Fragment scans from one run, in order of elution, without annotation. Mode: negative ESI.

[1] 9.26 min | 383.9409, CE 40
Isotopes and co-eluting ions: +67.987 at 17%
strong (>30%): 59.0138 235.9726
medium (5-30%): 68.5714 50.3473 155.8611

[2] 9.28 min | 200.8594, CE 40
strong (>30%): 99.9261 200.8597
medium (5-30%): 59.0140

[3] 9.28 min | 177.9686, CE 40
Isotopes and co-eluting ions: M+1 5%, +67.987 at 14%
strong (>30%): 59.0140
weak (<5%): 90.9235

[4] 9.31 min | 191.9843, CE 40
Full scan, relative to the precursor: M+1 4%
strong (>30%): 59.0140
weak (<5%): 107.9267

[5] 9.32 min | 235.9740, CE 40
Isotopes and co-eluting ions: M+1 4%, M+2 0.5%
strong (>30%): 59.0140
medium (5-30%): 191.9846
weak (<5%): 235.9740

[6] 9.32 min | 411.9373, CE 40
strong (>30%): 59.0141 235.9751 401.2013 103.0107 192.9722

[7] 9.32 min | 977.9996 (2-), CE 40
strong (>30%): 977.9997
medium (5-30%): 969.9832 1103.5785

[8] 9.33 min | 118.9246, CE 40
strong (>30%): 118.9247
medium (5-30%): 101.9244
weak (<5%): 99.9260 105.8873 101.1394

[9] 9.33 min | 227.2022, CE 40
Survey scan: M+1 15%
strong (>30%): 227.2021
medium (5-30%): 75.5930

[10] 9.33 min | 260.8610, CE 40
strong (>30%): 130.0176 142.9250 260.8620 129.0213 131.0138
medium (5-30%): 242.8507 217.0341 243.0307 218.0292 227.8919

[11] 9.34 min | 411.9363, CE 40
strong (>30%): 59.0140 235.9737 404.4576 109.9025

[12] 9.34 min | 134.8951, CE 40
strong (>30%): 134.8950
medium (5-30%): 99.9262
weak (<5%): 117.9185 67.9644

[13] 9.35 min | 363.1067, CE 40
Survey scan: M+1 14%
strong (>30%): 363.1072 276.0734 80.9650 292.1877 101.1341

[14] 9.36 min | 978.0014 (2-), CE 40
strong (>30%): 978.0002
medium (5-30%): 1099.1414 151.9199 322.7756 439.9874 183.0901 678.5794 508.0642 505.2067 269.0970

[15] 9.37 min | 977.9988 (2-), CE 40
strong (>30%): 977.9951
medium (5-30%): 1417.2856 194.8658 241.5641 1118.5809 154.4912 149.9531 148.4956

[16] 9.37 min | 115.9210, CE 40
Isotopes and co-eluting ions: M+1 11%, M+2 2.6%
strong (>30%): 115.9210 99.9261

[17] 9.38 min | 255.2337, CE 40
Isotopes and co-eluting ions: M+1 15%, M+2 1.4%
strong (>30%): 255.2337
weak (<5%): 255.2995 255.1474

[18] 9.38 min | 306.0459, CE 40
strong (>30%): 174.0244 72.6825 114.1667 95.8601 113.7231 58.6399 55.0384

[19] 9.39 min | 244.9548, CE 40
strong (>30%): 142.9254 244.9547
medium (5-30%): 143.9260

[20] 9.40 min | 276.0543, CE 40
strong (>30%): 131.0143 130.0173 276.0514 201.1638 81.9954 145.0295 151.0094 102.8947

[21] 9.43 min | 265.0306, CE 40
strong (>30%): 133.0097 142.9253 265.0313
medium (5-30%): 131.0140 220.9032 78.0815

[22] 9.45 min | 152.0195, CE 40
strong (>30%): 132.0132 133.0094
medium (5-30%): 152.0198 58.0728

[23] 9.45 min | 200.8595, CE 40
strong (>30%): 99.9261 200.8596
medium (5-30%): 59.0140

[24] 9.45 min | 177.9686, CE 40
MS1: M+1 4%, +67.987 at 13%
strong (>30%): 59.0140

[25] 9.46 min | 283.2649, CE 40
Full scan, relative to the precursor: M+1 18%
strong (>30%): 283.2648
weak (<5%): 116.9289

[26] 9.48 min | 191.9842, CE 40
strong (>30%): 59.0140
medium (5-30%): 107.9264

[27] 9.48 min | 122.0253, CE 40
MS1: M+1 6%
strong (>30%): 94.0301 122.0252
medium (5-30%): 66.0350

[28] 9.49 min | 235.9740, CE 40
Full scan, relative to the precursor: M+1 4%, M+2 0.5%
strong (>30%): 59.0140
medium (5-30%): 191.9845
weak (<5%): 235.9743

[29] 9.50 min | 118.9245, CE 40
strong (>30%): 118.9247
medium (5-30%): 101.9243
weak (<5%): 99.9260 101.9309 70.0878

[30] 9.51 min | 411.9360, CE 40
strong (>30%): 59.0140 235.9731 330.3706 194.0095

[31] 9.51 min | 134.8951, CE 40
strong (>30%): 134.8950
weak (<5%): 99.9262

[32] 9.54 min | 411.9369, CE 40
strong (>30%): 59.0137 235.9737 96.0491 78.0001

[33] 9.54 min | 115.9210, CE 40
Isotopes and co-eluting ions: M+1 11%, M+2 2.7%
strong (>30%): 115.9210 99.9261

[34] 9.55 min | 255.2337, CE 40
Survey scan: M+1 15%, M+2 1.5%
strong (>30%): 255.2337
weak (<5%): 255.1683 255.3172

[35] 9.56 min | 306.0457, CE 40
strong (>30%): 288.0363 174.0245 175.0210 163.0666 73.0739 289.7874 137.9419

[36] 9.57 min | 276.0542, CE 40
strong (>30%): 131.0139 130.0181 232.0466 145.0299 276.0548
medium (5-30%): 144.0328 76.9604

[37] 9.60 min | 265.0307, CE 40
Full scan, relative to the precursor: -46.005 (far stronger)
strong (>30%): 133.0095 142.9251 221.0240
medium (5-30%): 220.9021

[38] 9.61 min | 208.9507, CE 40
strong (>30%): 178.9116 208.9513 59.0141
medium (5-30%): 107.9270 80.9666 144.0294

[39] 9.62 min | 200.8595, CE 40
strong (>30%): 99.9261 200.8596
medium (5-30%): 59.0140
weak (<5%): 100.9263

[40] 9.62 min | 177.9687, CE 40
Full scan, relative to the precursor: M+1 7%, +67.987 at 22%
strong (>30%): 59.0140

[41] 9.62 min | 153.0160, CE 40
strong (>30%): 133.0095
medium (5-30%): 153.0159
weak (<5%): 62.2367

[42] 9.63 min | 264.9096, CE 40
strong (>30%): 264.9104 133.0098 142.9252
medium (5-30%): 153.1189 221.0229 83.0331 80.9612

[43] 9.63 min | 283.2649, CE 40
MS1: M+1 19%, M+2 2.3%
strong (>30%): 283.2649
weak (<5%): 70.8154

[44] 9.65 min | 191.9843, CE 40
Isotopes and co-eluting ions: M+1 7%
strong (>30%): 59.0140
medium (5-30%): 107.9266

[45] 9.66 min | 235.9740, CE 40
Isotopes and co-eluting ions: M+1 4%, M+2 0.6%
strong (>30%): 59.0140
medium (5-30%): 191.9845
weak (<5%): 235.9738

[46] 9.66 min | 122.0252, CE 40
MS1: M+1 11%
strong (>30%): 94.0302 122.0251 66.0351
medium (5-30%): 55.9182

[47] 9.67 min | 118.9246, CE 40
strong (>30%): 118.9247
medium (5-30%): 101.9243
weak (<5%): 99.9260 101.9308 102.9302 81.9081 50.0539

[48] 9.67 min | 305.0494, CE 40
strong (>30%): 287.0384 291.8151 174.0245 149.1192 130.0173 285.3530

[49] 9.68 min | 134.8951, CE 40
strong (>30%): 134.8950
medium (5-30%): 99.9262
weak (<5%): 117.9192

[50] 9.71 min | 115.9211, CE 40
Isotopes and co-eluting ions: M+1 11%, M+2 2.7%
strong (>30%): 115.9210 99.9261

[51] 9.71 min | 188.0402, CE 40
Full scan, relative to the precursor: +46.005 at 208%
strong (>30%): 143.9333 99.9261
medium (5-30%): 114.1706 170.9367 55.4987 89.7980 85.7134

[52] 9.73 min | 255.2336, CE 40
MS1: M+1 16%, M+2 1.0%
strong (>30%): 255.2336
weak (<5%): 63.8078

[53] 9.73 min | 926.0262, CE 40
strong (>30%): 78.9595 128.0355 105.8457 101.1301 431.4482

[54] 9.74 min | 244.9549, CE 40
strong (>30%): 142.9253 244.9554
medium (5-30%): 143.9252

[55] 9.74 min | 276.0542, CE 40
strong (>30%): 131.0139 130.0172 276.0543 232.0484
medium (5-30%): 142.9272 145.0300 112.8821 180.9079 65.9834

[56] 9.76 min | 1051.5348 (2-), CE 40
strong (>30%): 1051.5405 1043.0305
medium (5-30%): 1063.8903 2022.3219 302.2773 1631.3179 1341.9758 472.8672

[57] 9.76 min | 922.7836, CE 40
strong (>30%): 128.0355 141.0671 100.0464 237.1346 375.1112 390.9102

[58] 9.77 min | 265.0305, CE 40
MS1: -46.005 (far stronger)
strong (>30%): 133.0091 142.9251 221.0239
medium (5-30%): 265.0280 131.0135 183.0358 111.0124 138.8983

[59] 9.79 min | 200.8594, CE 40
strong (>30%): 99.9261 200.8596
medium (5-30%): 59.0140

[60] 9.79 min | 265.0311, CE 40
strong (>30%): 133.0096 142.9257
medium (5-30%): 221.0242 131.0144 265.0304 129.9079 169.8060 194.8705

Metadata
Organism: Mus musculus
Instrument: Thermo Q Exactive HF hybrid Orbitrap
Material: anterior cingulate cortex
Genotype: FMR1 knockout
Sample: sample source: Anterior Cingulate Cortex; treatment: KO
Study: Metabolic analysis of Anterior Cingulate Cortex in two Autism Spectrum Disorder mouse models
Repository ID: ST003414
